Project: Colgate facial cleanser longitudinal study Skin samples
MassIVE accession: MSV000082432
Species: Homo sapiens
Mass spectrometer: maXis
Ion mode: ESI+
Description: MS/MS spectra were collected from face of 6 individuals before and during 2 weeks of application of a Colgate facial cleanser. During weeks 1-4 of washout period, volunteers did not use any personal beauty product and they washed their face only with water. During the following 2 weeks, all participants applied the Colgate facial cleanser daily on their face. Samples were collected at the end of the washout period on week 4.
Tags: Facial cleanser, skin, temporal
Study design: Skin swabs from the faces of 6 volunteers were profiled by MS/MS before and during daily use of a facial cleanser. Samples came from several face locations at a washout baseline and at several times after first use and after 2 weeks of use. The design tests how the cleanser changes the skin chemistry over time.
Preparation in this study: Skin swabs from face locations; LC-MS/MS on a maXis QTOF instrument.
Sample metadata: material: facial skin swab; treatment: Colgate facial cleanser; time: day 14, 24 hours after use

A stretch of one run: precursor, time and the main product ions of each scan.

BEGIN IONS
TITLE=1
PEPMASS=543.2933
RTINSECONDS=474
95.093 6
117.094 12
137.089 6
150.095 6
151.072 5
176.115 6
188.091 6
190.164 5
212.145 8
217.116 5
240.124 5
271.270 6
272.262 5
278.090 5
279.207 5
286.178 6
293.168 5
296.262 6
317.170 6
335.261 8
375.278 5
405.288 5
427.316 6
463.396 17
464.390 5
540.399 7
541.403 11
543.292 100
END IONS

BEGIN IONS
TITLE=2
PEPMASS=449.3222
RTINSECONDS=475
135.112 4
141.058 4
177.164 7
195.114 4
197.128 3
225.156 5
241.160 4
247.166 3
260.246 5
279.266 4
317.262 4
341.321 5
384.220 7
397.285 4
397.309 3
431.305 5
447.249 5
447.314 13
449.318 100
END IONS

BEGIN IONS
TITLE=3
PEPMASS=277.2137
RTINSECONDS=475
95.086 25
165.092 21
205.098 12
205.120 20
216.089 15
233.125 11
275.279 12
277.217 100
END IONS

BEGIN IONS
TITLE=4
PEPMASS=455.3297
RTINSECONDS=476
76.079 7
81.032 33
109.107 8
115.111 57
117.093 31
123.115 7
126.102 8
159.140 9
171.113 13
173.155 100
174.153 19
175.133 12
191.157 7
191.175 9
231.198 14
233.171 12
241.190 11
289.258 8
292.216 8
297.220 10
311.220 24
369.259 13
371.241 15
429.278 13
437.327 13
438.343 9
445.328 11
453.364 10
END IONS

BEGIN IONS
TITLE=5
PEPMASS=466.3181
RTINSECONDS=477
87.040 31
95.090 30
107.088 28
115.075 22
115.114 49
152.113 23
175.141 24
177.109 23
178.087 26
179.101 24
187.150 36
192.111 24
196.144 23
203.177 25
215.126 22
219.181 31
247.178 25
266.262 25
276.194 26
331.246 23
356.300 27
368.341 29
446.370 25
449.332 67
463.326 27
464.357 26
464.398 45
466.317 100
END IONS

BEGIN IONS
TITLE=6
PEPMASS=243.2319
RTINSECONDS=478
97.107 3
100.046 5
109.099 5
111.072 3
215.200 21
216.196 5
227.014 6
233.214 13
243.236 100
END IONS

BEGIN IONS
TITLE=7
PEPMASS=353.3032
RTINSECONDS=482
75.023 13
99.060 18
109.100 15
113.093 20
126.020 15
151.076 12
151.099 17
173.099 15
177.128 15
187.149 12
191.155 17
191.175 13
193.156 15
213.191 17
220.039 12
238.233 14
239.192 10
251.054 11
272.237 14
287.231 12
289.256 55
307.265 100
308.268 14
313.297 10
319.291 15
331.299 22
336.289 10
353.308 56
END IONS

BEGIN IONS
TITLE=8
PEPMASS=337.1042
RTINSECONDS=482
97.103 54
109.106 45
111.078 62
139.116 35
153.126 47
161.136 37
167.142 95
177.169 41
185.153 62
201.971 10
205.161 15
227.203 47
235.129 43
252.133 43
261.258 39
265.214 39
265.250 20
279.272 69
291.261 37
297.270 49
317.276 15
319.299 100
335.179 62
335.253 54
335.294 34
END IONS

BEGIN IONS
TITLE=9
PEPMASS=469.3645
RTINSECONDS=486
97.063 38
117.089 45
129.054 30
175.126 26
177.170 23
186.142 43
189.164 79
191.171 57
199.149 24
201.161 42
203.179 32
212.135 29
217.201 29
233.185 38
241.195 25
247.164 44
250.193 27
257.227 36
264.201 25
295.146 31
419.342 25
437.332 25
451.361 33
455.411 26
467.064 31
467.273 54
467.318 33
469.362 100
END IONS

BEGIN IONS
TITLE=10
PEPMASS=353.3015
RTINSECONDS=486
77.003 12
119.087 9
149.133 8
153.165 13
167.095 8
170.162 7
193.155 12
209.220 12
237.171 6
239.127 8
243.193 5
250.152 9
273.216 7
289.238 24
292.220 9
296.287 7
307.257 67
308.262 8
308.709 3
313.308 8
315.188 7
331.305 20
334.308 4
349.310 9
351.203 11
351.272 8
351.303 11
353.299 100
END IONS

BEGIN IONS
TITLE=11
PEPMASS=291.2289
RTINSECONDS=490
124.086 14
166.098 11
169.104 7
190.155 12
199.079 8
215.053 15
245.150 17
261.231 15
291.227 100
END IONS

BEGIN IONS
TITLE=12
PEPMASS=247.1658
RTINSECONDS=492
124.087 100
125.095 20
165.112 12
189.118 9
END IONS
